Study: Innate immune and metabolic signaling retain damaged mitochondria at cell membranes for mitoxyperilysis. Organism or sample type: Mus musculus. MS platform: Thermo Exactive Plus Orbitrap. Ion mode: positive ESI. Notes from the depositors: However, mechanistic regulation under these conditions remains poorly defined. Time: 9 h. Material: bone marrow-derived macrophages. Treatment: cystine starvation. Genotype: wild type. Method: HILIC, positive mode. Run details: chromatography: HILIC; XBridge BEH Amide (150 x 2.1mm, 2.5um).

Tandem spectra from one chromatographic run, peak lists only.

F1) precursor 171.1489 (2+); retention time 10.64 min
(153.0739, 100)
(171.1492, 53)
(89.0709, 37)
(72.0444, 23)
(135.0633, 18)
(83.0855, 6)
(112.0950, 5)
(153.1387, 3)
(72.0808, 2)
(55.0545, 2)
(111.0917, 2)
(86.0964, 2)
(125.0791, 2)
(91.6232, 2)
(59.0606, 2)
(126.1277, 1)
(152.0706, 1)
(68.0496, 1)

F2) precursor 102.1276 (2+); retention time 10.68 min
(102.1277, 100)
(74.0964, 10)
(57.0702, 7)
(58.0654, 5)
(58.0735, 3)
(60.0810, 2)
(72.0808, 2)
(60.0447, 1)
(74.0600, 1)
(59.0732, 1)
(56.0578, 1)

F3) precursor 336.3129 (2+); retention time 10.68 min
(242.2839, 100)
(57.0701, 4)
(71.0855, 4)
(91.6222, 3)
(85.1011, 2)
(59.0606, 2)

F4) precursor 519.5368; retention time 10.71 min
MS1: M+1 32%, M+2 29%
(242.2838, 100)
(71.0855, 4)
(57.0701, 3)
(85.1011, 3)

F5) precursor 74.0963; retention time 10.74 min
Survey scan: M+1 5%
(74.0964, 100)
(74.0601, 2)

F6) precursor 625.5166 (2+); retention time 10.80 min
(95.0855, 100)
(81.0698, 95)
(67.0543, 86)
(69.0699, 85)
(91.0542, 76)
(93.0699, 65)
(83.0855, 61)
(79.0542, 60)
(55.0545, 45)
(105.0698, 45)
(119.0855, 45)
(109.1011, 42)
(121.1011, 40)
(97.1011, 40)
(107.0855, 32)
(57.0701, 32)
(133.1011, 29)
(135.1168, 27)
(131.0855, 18)
(71.0855, 17)
(117.0698, 16)
(97.0648, 15)
(123.1168, 13)
(339.2885, 12)
(149.1325, 12)
(147.1168, 12)
(85.1011, 11)
(111.1168, 11)

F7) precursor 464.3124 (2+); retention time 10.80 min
(292.2992, 100)
(310.3097, 34)
(214.2527, 10)
(215.2561, 9)
(95.0854, 8)
(84.0807, 8)
(155.0103, 7)
(81.0698, 6)
(390.2757, 5)
(98.9841, 5)
(69.0699, 5)
(67.0543, 4)
(83.0854, 4)
(109.1011, 4)
(70.0651, 3)
(97.1011, 3)
(58.0654, 3)
(56.0498, 2)
(446.3025, 2)
(142.0263, 2)
(184.0732, 2)
(55.0545, 2)
(82.0651, 2)
(57.0701, 2)
(123.1168, 2)
(62.0602, 2)
(93.0698, 1)
(135.1168, 1)

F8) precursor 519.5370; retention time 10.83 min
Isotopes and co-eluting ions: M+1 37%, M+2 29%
(242.2838, 100)
(71.0855, 4)
(57.0701, 4)
(85.1011, 3)

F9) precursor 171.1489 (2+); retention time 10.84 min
(171.1491, 100)
(153.0739, 88)
(89.0709, 65)
(72.0444, 44)
(135.0633, 15)
(83.0855, 12)
(112.0950, 9)
(153.1385, 6)
(72.0808, 4)
(59.0606, 3)
(55.0546, 3)
(111.0917, 3)
(58.0654, 3)
(126.1276, 2)
(86.0964, 2)
(68.0496, 2)
(114.1277, 2)
(112.1120, 2)
(70.0651, 1)
(112.0886, 1)

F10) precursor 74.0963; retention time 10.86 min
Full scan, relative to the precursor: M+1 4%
(74.0964, 100)
(74.0601, 2)

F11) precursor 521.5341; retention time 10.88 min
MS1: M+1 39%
(242.2838, 100)
(243.2872, 10)
(184.0732, 9)
(57.0701, 4)
(71.0855, 4)
(244.2907, 4)
(85.1011, 3)
(185.0767, 2)
(86.0963, 1)

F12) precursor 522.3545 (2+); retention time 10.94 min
(184.0732, 100)
(104.1069, 67)
(86.0963, 18)
(124.9998, 7)
(60.0810, 6)
(242.2838, 3)
(243.2872, 3)
(339.2885, 3)
(504.3448, 1)
(258.1096, 1)

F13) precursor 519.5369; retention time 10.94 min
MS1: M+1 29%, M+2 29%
(242.2838, 100)
(71.0855, 4)
(57.0701, 3)
(85.1011, 3)

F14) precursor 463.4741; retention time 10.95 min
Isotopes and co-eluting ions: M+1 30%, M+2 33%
(214.2527, 100)
(57.0701, 3)
(71.0855, 3)
(85.1011, 1)

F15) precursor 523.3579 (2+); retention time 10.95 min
(184.0732, 100)
(104.1069, 69)
(185.0766, 22)
(86.0963, 20)
(105.1103, 16)
(124.9997, 8)
(60.0810, 6)
(87.0997, 4)
(340.2918, 2)
(505.3479, 2)
(243.2872, 1)

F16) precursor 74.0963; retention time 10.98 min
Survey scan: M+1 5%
(74.0964, 100)
(74.0600, 2)

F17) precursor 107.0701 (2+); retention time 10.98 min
(89.0597, 100)
(63.0442, 6)
(91.6219, 4)
(107.0698, 3)
(61.5445, 3)
(63.9891, 2)
(56.4501, 2)

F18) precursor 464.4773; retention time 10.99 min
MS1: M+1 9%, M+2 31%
(214.2527, 100)
(215.2561, 93)
(57.0701, 5)
(71.0855, 4)
(85.1011, 3)
(292.2993, 3)

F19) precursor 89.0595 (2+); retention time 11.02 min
(89.0596, 100)
(72.0444, 5)
(58.0290, 5)
(92.5541, 4)
(72.0806, 3)
(80.0322, 3)
(83.0829, 3)
(107.8639, 3)
(56.6020, 3)
(51.7819, 3)
(67.5749, 3)
(56.0171, 3)
(67.9612, 3)
(59.2452, 3)
(53.9722, 3)
(62.4143, 2)
(55.1498, 2)

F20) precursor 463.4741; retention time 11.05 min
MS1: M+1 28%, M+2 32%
(214.2527, 100)
(57.0701, 2)
(71.0855, 2)
(85.1011, 2)

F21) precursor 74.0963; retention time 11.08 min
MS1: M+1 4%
(74.0964, 100)
(74.0600, 2)

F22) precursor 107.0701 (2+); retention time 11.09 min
(89.0597, 100)
(107.0702, 5)
(63.0442, 5)
(105.0699, 3)
(71.4531, 3)
(68.1626, 3)
(64.7544, 3)
(91.9392, 2)
(61.3092, 2)
(65.0241, 2)
(62.6737, 2)
(61.3963, 2)

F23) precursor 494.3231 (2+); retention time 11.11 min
(184.0732, 100)
(104.1069, 75)
(86.0963, 22)
(124.9998, 8)
(60.0810, 6)
(311.2574, 3)
(476.3131, 2)
(258.1094, 1)
(58.0655, 1)

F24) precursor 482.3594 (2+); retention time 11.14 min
(104.1069, 100)
(184.0733, 35)
(86.0964, 16)
(124.9998, 9)
(341.3044, 6)
(60.0810, 6)
(71.0856, 3)
(57.0702, 3)
(85.1011, 2)
(75.0441, 2)
(62.0602, 1)
(482.3600, 1)
(310.3097, 1)

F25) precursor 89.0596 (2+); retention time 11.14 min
(89.0597, 100)
(72.0444, 12)
(72.0807, 3)
(58.0289, 3)
(102.9548, 3)
(90.8909, 3)
(66.2926, 3)
(82.4238, 3)
(71.0686, 3)
(91.3098, 3)
(55.3251, 3)
(71.2700, 2)
(64.6471, 2)
(56.2972, 2)
(55.1945, 2)
(51.0807, 2)
(51.8608, 2)

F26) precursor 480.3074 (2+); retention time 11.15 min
(104.1069, 100)
(184.0733, 53)
(339.2886, 51)
(86.0964, 47)
(124.9998, 28)
(181.0260, 19)
(62.0602, 15)
(240.0992, 13)
(308.2942, 11)
(83.0855, 10)
(95.0855, 10)
(69.0699, 10)
(97.1012, 9)
(60.0810, 8)
(81.0699, 7)
(155.0103, 5)
(109.1012, 5)
(67.0543, 4)
(121.1011, 4)
(57.0702, 4)
(57.0338, 4)
(135.1168, 4)
(71.0855, 3)
(98.9842, 3)
(111.1168, 3)
(55.0546, 2)
(123.1168, 2)
(265.2520, 2)

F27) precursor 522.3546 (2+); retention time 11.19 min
(184.0733, 100)
(86.0964, 12)
(104.1069, 9)
(124.9998, 5)
(60.0810, 3)

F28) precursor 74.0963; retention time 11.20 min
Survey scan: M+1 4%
(74.0964, 100)
(74.0600, 1)

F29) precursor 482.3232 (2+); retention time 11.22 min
(104.1069, 100)
(184.0732, 33)
(86.0963, 16)
(124.9998, 9)
(60.0810, 5)
(341.3043, 4)
(57.0701, 2)
(71.0855, 2)
(75.0440, 2)
(85.1011, 2)
(62.0602, 1)

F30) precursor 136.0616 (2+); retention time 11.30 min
(136.0618, 100)
(91.0542, 7)
(119.0353, 1)
(119.0491, 1)
(118.0651, 1)

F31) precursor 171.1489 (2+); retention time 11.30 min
(171.1491, 100)
(89.0709, 75)
(72.0444, 48)
(153.0739, 41)
(112.0950, 16)
(83.0855, 14)
(111.0916, 6)
(135.0633, 6)
(55.0545, 5)
(72.0808, 5)
(126.1277, 3)
(112.0891, 3)
(58.0654, 2)
(114.1277, 2)
(70.0652, 2)
(68.0495, 2)
(59.0606, 1)
(71.0685, 1)
(86.0963, 1)

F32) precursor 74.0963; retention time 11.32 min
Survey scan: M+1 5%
(74.0964, 100)
(74.0600, 2)

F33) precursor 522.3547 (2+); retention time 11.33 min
(184.0732, 100)
(104.1069, 69)
(86.0964, 19)
(124.9998, 6)
(60.0810, 6)
(339.2886, 2)
(504.3447, 2)
(258.1094, 1)

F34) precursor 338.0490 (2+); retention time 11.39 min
(182.0809, 100)
(183.0848, 90)
(160.0428, 79)
(154.0862, 69)
(81.0699, 28)
(155.0899, 27)
(242.2843, 22)
(96.9950, 21)
(95.0856, 21)
(114.0372, 21)
(111.0913, 20)
(256.2630, 20)
(67.0543, 18)
(227.0112, 18)
(57.0702, 17)
(142.4445, 16)
(322.7752, 16)
(199.1111, 16)
(219.5475, 16)
(94.9112, 15)
(248.1483, 15)
(71.0371, 15)
(97.7777, 15)
(208.8609, 14)
(75.1639, 14)
(81.5150, 14)
(65.4817, 13)
(78.9076, 13)

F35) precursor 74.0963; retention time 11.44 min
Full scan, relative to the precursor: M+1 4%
(74.0964, 100)
(74.0601, 1)

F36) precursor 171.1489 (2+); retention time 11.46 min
(171.1491, 100)
(89.0709, 78)
(72.0444, 53)
(153.0739, 27)
(112.0950, 16)
(83.0855, 15)
(111.0917, 7)
(72.0808, 5)
(135.0634, 5)
(55.0545, 4)
(126.1278, 4)
(58.0654, 3)
(112.0886, 2)
(86.0963, 2)
(59.0606, 2)
(70.0652, 2)
(71.0685, 2)
(91.6207, 2)
(100.1121, 1)
(125.0960, 1)
(68.0496, 1)
(114.1277, 1)
(91.6238, 1)

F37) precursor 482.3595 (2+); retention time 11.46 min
(104.1069, 100)
(184.0732, 34)
(86.0963, 16)
(341.3042, 14)
(124.9998, 9)
(60.0810, 6)
(71.0855, 4)
(57.0701, 4)
(62.0602, 3)
(85.1011, 3)
(310.3098, 2)
(75.0440, 2)
(482.3601, 1)
(155.0103, 1)
(95.0854, 1)

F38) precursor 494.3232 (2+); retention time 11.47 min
(184.0733, 100)
(104.1069, 75)
(86.0964, 21)
(124.9998, 7)
(60.0810, 7)
(311.2574, 4)
(476.3132, 2)
(258.1096, 1)

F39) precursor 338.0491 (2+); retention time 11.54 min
(67.0544, 100)
(183.0847, 97)
(81.0699, 92)
(95.0855, 85)
(182.0815, 79)
(69.0699, 75)
(154.0861, 60)
(55.0545, 35)
(155.0896, 35)
(83.0855, 33)
(57.0337, 30)
(71.0371, 28)
(96.0889, 28)
(303.5908, 22)
(111.0916, 22)
(256.2634, 22)
(160.0426, 21)
(79.0542, 20)
(242.2843, 20)
(57.0701, 19)
(96.9951, 17)
(142.8530, 17)
(123.1166, 17)
(78.7827, 17)
(109.1011, 15)
(78.7019, 15)
(325.9855, 15)
(102.0913, 15)

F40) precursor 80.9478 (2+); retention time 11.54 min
(80.9478, 100)
(79.0542, 25)
(54.0341, 10)
(53.0389, 3)
(69.9575, 1)
(57.6826, 1)
(63.2365, 1)
(60.3011, 1)
(74.7558, 1)

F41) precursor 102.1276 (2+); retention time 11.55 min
(102.1277, 100)
(74.0964, 11)
(57.0702, 7)
(58.0654, 4)
(58.0735, 2)
(72.0808, 2)
(60.0810, 2)
(74.0600, 1)
(60.0447, 1)
(56.0578, 1)

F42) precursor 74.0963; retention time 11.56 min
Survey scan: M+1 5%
(74.0964, 100)
(74.0601, 1)

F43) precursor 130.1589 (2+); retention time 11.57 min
(130.1590, 100)
(70.0651, 27)
(74.0964, 21)
(57.0701, 16)
(89.0596, 6)
(88.9078, 1)
(87.0039, 1)
(86.0059, 1)
(84.0443, 1)
(88.1120, 1)

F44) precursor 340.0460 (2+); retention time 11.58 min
(69.0700, 100)
(83.0854, 74)
(57.0701, 66)
(81.0699, 51)
(95.0855, 50)
(55.0545, 42)
(97.1012, 41)
(223.6653, 36)
(70.0734, 36)
(57.0338, 35)
(67.0544, 23)
(96.0889, 22)
(58.0654, 19)
(121.1012, 19)
(71.0856, 19)
(91.6213, 16)
(84.0889, 16)
(93.0700, 15)
(58.0736, 15)
(135.1169, 15)
(109.1013, 14)
(123.1170, 13)
(85.1012, 12)
(98.1046, 12)
(107.0858, 11)
(276.2173, 11)
(82.0734, 10)
(140.1430, 10)

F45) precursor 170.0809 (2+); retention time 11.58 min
(111.0917, 100)
(152.0706, 89)
(170.0812, 16)
(134.0600, 16)
(70.0652, 16)
(68.0496, 7)
(59.0606, 7)
(112.0757, 4)
(92.0494, 3)
(93.0573, 3)
(124.0757, 1)

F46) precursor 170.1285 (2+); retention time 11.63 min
(111.0916, 100)
(152.0706, 83)
(70.0652, 16)
(134.0600, 16)
(170.1288, 12)
(68.0495, 7)
(59.0606, 6)
(112.0756, 4)
(93.0573, 4)
(92.0494, 3)
(124.0756, 2)

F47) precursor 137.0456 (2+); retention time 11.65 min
(137.0458, 100)
(110.0348, 1)
(119.0352, 1)
(94.0399, 1)

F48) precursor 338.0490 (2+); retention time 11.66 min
(183.0845, 100)
(182.0811, 89)
(154.0864, 68)
(169.1336, 56)
(111.0918, 51)
(58.0654, 46)
(160.0429, 28)
(81.0700, 26)
(361.8882, 14)
(155.0898, 14)
(330.3011, 13)
(294.4168, 13)
(257.3440, 12)
(360.9697, 12)
(288.4412, 12)
(71.0371, 12)
(229.7567, 12)
(61.4458, 11)
(198.6631, 11)
(83.0492, 11)
(137.9243, 10)
(121.0315, 10)
(80.6441, 10)
(179.8235, 10)
(67.6216, 10)
(129.7401, 10)
(106.1402, 10)
(123.1062, 10)

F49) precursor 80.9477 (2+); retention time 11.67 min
(80.9478, 100)
(79.0542, 29)
(54.0342, 14)
(53.0389, 8)
(64.1475, 2)
(55.2541, 2)
(95.1084, 2)
(75.6237, 2)
(67.2141, 1)
(67.5064, 1)
(57.1666, 1)
(63.7703, 1)
(61.9582, 1)

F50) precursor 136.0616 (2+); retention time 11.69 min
(136.0618, 100)
(119.0352, 1)

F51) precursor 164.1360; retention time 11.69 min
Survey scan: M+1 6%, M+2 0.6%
(113.9637, 100)
(131.9742, 21)
(72.9371, 20)
(58.0735, 9)
(90.9477, 9)
(90.0630, 7)
(57.0701, 5)
(99.9480, 5)
(89.0596, 4)
(56.0579, 2)
(55.0546, 2)
(107.0702, 1)
(117.9585, 1)
